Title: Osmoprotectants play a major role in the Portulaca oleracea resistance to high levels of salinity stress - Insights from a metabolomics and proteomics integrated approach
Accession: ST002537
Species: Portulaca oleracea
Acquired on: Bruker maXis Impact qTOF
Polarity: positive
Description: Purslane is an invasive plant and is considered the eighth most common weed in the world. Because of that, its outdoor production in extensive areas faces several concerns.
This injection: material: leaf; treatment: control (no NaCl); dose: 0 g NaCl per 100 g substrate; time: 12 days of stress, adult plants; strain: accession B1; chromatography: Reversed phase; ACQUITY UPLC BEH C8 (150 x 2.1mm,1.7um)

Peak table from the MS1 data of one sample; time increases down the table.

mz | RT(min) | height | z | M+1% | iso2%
389.136 | 2.32 | 8.6e2 | - | - | -
388.255 | 2.33 | 1.3e3 | - | - | -
304.897 | 2.34 | 1.0e3 | - | - | -
468.391 | 2.34 | 9.8e2 | - | - | -
868.126 | 2.34 | 8.2e2 | - | - | -
897.144 | 2.34 | 8.1e2 | - | - | -
835.534 | 2.35 | 1.7e3 | - | - | -
327.078 | 2.35 | 8.1e2 | - | - | -
331.924 | 2.36 | 1.0e3 | - | - | -
857.516 | 2.36 | 1.0e3 | - | - | -
489.808 | 2.36 | 8.8e2 | - | - | -
855.625 | 2.36 | 7.9e2 | - | - | -
693.448 | 2.37 | 1.1e3 | - | - | -
836.538 | 2.37 | 9.7e2 | - | - | -
325.202 | 2.37 | 9.5e2 | - | - | -
830.557 | 2.37 | 8.9e2 | - | - | -
457.269 | 2.38 | 1.8e3 | - | - | -
312.328 | 2.38 | 1.0e3 | - | - | -
424.896 | 2.38 | 9.2e2 | - | - | -
486.306 | 2.38 | 7.9e2 | - | - | -
868.513 | 2.39 | 1.2e3 | - | - | -
839.102 | 2.39 | 1.0e3 | - | - | -
420.321 | 2.39 | 9.2e2 | - | - | -
671.466 | 2.40 | 1.3e3 | - | - | -
664.468 | 2.40 | 9.3e2 | - | - | -
623.031 | 2.40 | 9.0e2 | - | - | -
700.845 | 2.40 | 8.6e2 | - | - | -
862.572 | 2.41 | 1.2e3 | 1 | 63 | -
927.536 | 2.43 | 1.5e3 | - | - | -
436.279 | 2.43 | 1.1e3 | - | - | -
982.647 | 2.43 | 9.5e2 | - | - | -
1344.918 | 2.43 | 9.3e2 | - | - | -
984.208 | 2.43 | 8.2e2 | - | - | -
818.511 | 2.44 | 8.7e2 | - | - | -
429.372 | 2.45 | 8.0e2 | - | - | -
297.243 | 2.46 | 9.2e2 | - | - | -
1069.468 | 2.46 | 9.0e2 | - | - | -
867.513 | 2.47 | 1.1e3 | - | - | -
797.247 | 2.47 | 1.0e3 | - | - | -
792.864 | 2.47 | 1.4e3 | - | - | -
